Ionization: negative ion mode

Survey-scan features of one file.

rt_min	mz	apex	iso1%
6.84	259.822	9.1e0	-
6.84	601.304	5.1e0	-
6.85	103.921	7.1e0	-
6.85	613.231	5.6e0	-
6.90	137.007	1.0e1	-
6.90	240.871	9.8e0	-
6.90	496.732	5.8e0	-
6.92	248.938	1.9e1	-
6.92	305.788	1.7e1	-
6.92	217.826	6.1e0	-
6.92	183.012	3.0e0	-
6.94	174.864	1.0e1	-
6.94	615.307	4.1e0	-
6.96	115.924	1.6e1	-
6.96	429.806	5.1e0	-
6.99	298.794	8.1e0	-
7.01	144.899	2.0e1	-
7.01	302.788	1.2e1	-
7.02	176.844	1.3e1	-
7.02	307.793	1.2e1	-
7.04	137.009	1.4e1	-
7.04	145.897	1.4e1	-
7.06	117.931	9.1e0	-
7.07	618.249	1.5e1	-
7.07	188.892	6.1e0	-
7.11	136.894	8.1e0	-
7.13	220.828	6.6e0	-
7.13	360.713	5.1e0	-
7.13	600.252	3.0e0	-
7.14	140.903	1.8e1	-
7.14	200.891	1.3e1	-
7.16	178.844	1.4e1	-
7.16	609.148	1.0e1	-
7.16	261.819	8.1e0	-
7.18	145.901	1.4e1	-
7.18	118.926	5.1e0	-
7.24	217.832	8.1e0	-
7.26	143.900	2.1e1	-
7.26	436.042	6.1e0	-
7.28	142.901	8.1e0	-
